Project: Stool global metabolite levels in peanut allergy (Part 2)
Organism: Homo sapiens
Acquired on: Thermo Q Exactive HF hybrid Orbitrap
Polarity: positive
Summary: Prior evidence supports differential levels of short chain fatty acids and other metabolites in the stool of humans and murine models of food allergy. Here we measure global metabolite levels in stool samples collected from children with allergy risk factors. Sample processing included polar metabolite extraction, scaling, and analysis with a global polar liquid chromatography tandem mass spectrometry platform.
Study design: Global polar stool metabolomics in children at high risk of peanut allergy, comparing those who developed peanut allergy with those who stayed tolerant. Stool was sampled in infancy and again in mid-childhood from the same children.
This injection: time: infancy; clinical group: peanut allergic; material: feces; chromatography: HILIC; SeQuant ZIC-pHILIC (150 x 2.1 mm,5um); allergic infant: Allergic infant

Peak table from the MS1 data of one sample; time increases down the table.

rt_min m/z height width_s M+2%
7.92 406.1802 2.1e6 21 -
7.95 132.0745 2.4e6 19 -
7.95 141.0353 2.1e6 10 -
7.95 291.0995 1.7e6 13 -
7.98 253.1292 6.2e6 15 -
7.98 162.0763 4.4e6 13 -
7.98 291.1014 2.4e6 12 -
7.98 112.0510 1.4e6 13 -
8.01 187.0714 4.2e7 13 -
8.01 132.0740 2.4e6 8 -
8.04 132.1021 4.7e8 21 -
8.04 86.0971 5.7e7 18 -
8.04 139.1191 1.9e7 15 -
8.04 318.1660 7.3e6 13 -
8.04 92.1108 1.5e6 14 -
8.04 69.0706 1.1e6 16 -
8.06 133.0993 9.9e5 18 -
8.09 175.1080 8.2e6 14 -
8.09 189.0872 5.3e6 12 -
8.09 118.0867 4.2e6 11 -
8.11 154.0501 2.2e6 14 -
8.14 135.1019 1.0e6 54 -
8.17 130.0866 6.9e6 19 5
8.19 139.0203 1.8e6 10 -
8.19 139.0795 1.5e6 6 -
8.19 150.0249 1.3e6 8 -
8.19 172.0970 1.1e6 15 -
8.19 289.1378 1.1e6 20 -
8.19 150.0911 1.1e6 8 -
8.24 139.0503 3.7e8 15 -
8.24 150.0584 2.7e8 18 4
8.24 88.0763 3.1e7 17 -
8.24 140.0476 1.6e6 13 -
8.24 289.1403 1.4e6 15 -
8.24 151.0580 1.1e6 13 -
8.27 161.0921 6.7e7 17 -
8.27 133.0319 2.0e7 15 2
8.27 156.0722 1.8e7 17 -
8.27 147.0765 8.6e6 14 -
8.27 104.0534 4.7e6 15 -
8.27 121.0400 2.4e6 10 -
8.27 129.0662 2.3e6 12 -
8.27 139.0209 1.7e6 12 -
8.27 139.0800 1.6e6 9 -
8.30 150.0921 1.1e6 15 -
8.34 205.0972 6.7e7 20 -
8.34 150.0254 1.2e6 12 -
8.34 139.0790 9.4e5 7 -
8.36 188.0708 1.3e7 17 -
8.36 371.1463 1.1e6 12 -
8.42 216.0982 1.8e7 16 2
8.42 371.1495 8.7e5 15 -
8.44 237.0864 8.5e5 16 -
8.47 217.0823 7.7e7 14 -
8.47 138.0551 1.8e7 15 -
8.47 157.0609 1.4e7 14 -
8.47 199.0716 1.9e6 14 -
8.47 176.0920 1.8e6 12 -
8.47 230.1138 1.8e6 39 -
8.47 152.1284 1.4e6 40 -
8.47 126.0555 8.9e5 19 -
8.52 204.0869 7.0e7 22 -
8.52 186.0764 1.1e7 21 -
8.54 222.0973 8.5e7 21 -
8.54 191.1028 2.6e6 16 -
8.54 144.0658 2.2e6 21 -
8.54 392.1676 9.1e5 22 -
8.62 244.0796 4.7e6 18 -
8.64 213.1235 8.3e7 87 -
8.64 217.1183 7.8e7 61 -
8.64 187.1079 3.8e7 23 -
8.64 239.1007 1.2e6 15 -
8.66 243.1090 7.2e6 13 -
8.66 221.0924 6.6e6 17 -
8.66 190.0825 6.0e6 15 -
8.66 153.0411 1.3e6 11 -
8.66 235.1807 1.0e6 41 -
8.66 237.0875 9.7e5 30 -
8.69 231.0977 1.3e7 14 -
8.69 244.0924 1.5e6 14 -
8.71 173.0562 9.7e5 17 -
8.76 267.1078 9.4e5 11 -
8.78 127.0505 1.6e7 13 -
8.78 212.0955 1.1e7 45 2
8.78 175.0717 3.5e6 11 -
8.78 202.0827 3.1e6 14 -
8.80 244.0932 1.9e6 24 -
8.80 174.0765 1.0e6 11 -
8.82 100.0399 3.2e6 11 -
8.82 118.0504 2.3e6 10 -
8.84 221.1134 1.3e6 18 -
8.84 148.0971 1.3e6 13 -
8.87 152.0569 1.1e7 14 -
8.87 203.1029 9.4e6 40 -
8.87 214.1269 9.1e6 46 -
8.87 177.0873 2.4e6 10 -
8.92 104.0711 1.4e7 14 -
8.92 277.0895 1.1e7 13 1
8.92 272.1341 5.1e6 12 3
8.92 255.1074 4.1e6 10 -
8.95 164.0920 3.4e6 12 7
8.95 173.0924 2.0e6 29 -
8.99 118.0632 1.2e6 7 -
9.02 130.0864 2.6e7 16 -
9.02 372.1849 1.1e6 13 -
9.02 135.1019 1.0e6 24 -
9.04 118.1095 1.7e6 6 -
9.04 339.1746 1.6e6 18 2
9.04 260.1137 1.0e6 14 -
9.04 260.1115 8.7e5 18 -
9.07 278.1233 4.9e7 14 1
9.09 118.0637 2.2e6 5 -
9.09 339.1768 1.7e6 19 2
9.13 118.0865 4.4e8 15 -
9.13 72.0815 3.2e7 15 -
9.13 124.1003 1.4e7 13 -
9.13 119.0837 1.0e6 15 -
9.17 217.1547 3.7e6 10 -
9.17 118.1092 1.9e6 9 -
9.17 218.1029 9.8e5 10 -
9.17 116.0480 9.1e5 4 -
9.17 116.0930 8.6e5 6 -
9.19 133.0610 9.2e6 8 -
9.19 116.0936 1.6e6 4 -
9.19 115.0508 1.5e6 9 -
9.19 244.1299 8.8e5 13 -
9.24 116.0482 4.5e6 6 -
9.26 337.1587 1.1e6 38 -
9.26 337.1615 8.8e5 6 -
9.26 116.1156 8.6e5 23 -
9.31 115.7742 1.2e6 9 -
9.31 116.3688 9.7e5 7 -
9.34 116.0491 6.1e6 6 -
9.34 117.0682 3.9e6 8 -
9.34 116.0261 1.1e6 15 -
9.36 116.0835 1.4e6 18 -
9.39 70.0659 3.3e7 24 -
9.39 122.0846 1.2e7 21 -
9.39 138.0526 8.7e5 11 -
9.39 182.0929 8.6e5 26 -
9.41 116.0709 1.7e9 24 1
9.41 117.0682 4.4e6 14 -
9.41 203.1393 2.8e6 13 -
9.41 232.1360 1.5e6 11 -
9.44 231.1338 5.2e7 14 -
9.44 115.7752 1.1e6 19 -
9.44 116.3677 1.1e6 21 -
9.47 116.0939 8.8e6 9 -
9.47 116.0578 1.5e6 17 -
9.47 340.1263 9.3e5 14 -
9.47 337.1611 9.1e5 13 -
9.53 116.0480 9.4e6 18 -
9.53 471.2068 2.5e6 27 -
9.53 158.0928 1.6e6 17 -
9.55 116.0933 7.0e6 17 -
9.55 189.1235 5.4e6 17 -
9.64 182.0813 2.6e7 14 -
9.64 192.1089 1.6e6 14 -
9.74 214.1268 3.3e6 23 -
9.74 217.0820 1.0e6 12 -
9.74 160.0973 9.8e5 14 -
9.76 173.0922 2.0e7 15 -
9.76 244.0928 1.2e7 9 1
9.76 222.0973 9.0e6 17 -
9.79 244.1298 1.2e6 12 -
9.82 245.1131 1.6e7 9 -
9.82 204.0868 1.1e7 17 1
9.82 227.1026 2.5e6 12 -
9.82 244.1283 1.3e6 14 -
9.82 134.0815 8.8e5 15 -
9.84 294.1167 1.6e6 13 -
9.84 186.0764 9.5e5 30 -
9.87 146.0852 3.5e6 6 -
9.87 116.0938 1.3e6 6 -
9.89 146.1490 3.4e6 10 -
9.89 294.1189 1.8e6 13 -
9.92 162.1124 5.8e7 14 -
9.92 148.0425 1.4e6 17 -
9.95 146.1493 4.5e6 6 -
9.95 203.1029 3.9e6 18 -
9.95 146.0868 3.1e6 10 -
9.95 160.1334 2.6e6 13 -
9.95 87.0446 1.2e6 14 -
9.95 146.0996 8.9e5 14 -
9.97 146.1176 9.5e8 16 -
9.97 147.1150 1.8e6 19 -
9.97 145.6985 8.5e5 14 -
10.00 146.0857 4.8e6 10 -
10.03 214.1271 2.1e6 15 -
10.03 374.1733 1.5e6 19 -
10.06 166.0533 4.7e7 16 2
10.06 146.0846 1.7e6 5 -
10.06 521.1895 1.3e6 15 -
10.06 530.2482 1.3e6 16 -
10.08 175.1078 6.6e7 15 -
10.08 711.2841 3.4e6 16 10
10.08 144.1021 1.4e6 16 -
10.08 521.1937 1.2e6 16 -
10.08 530.2433 9.9e5 18 -
10.11 356.1451 1.5e8 24 1
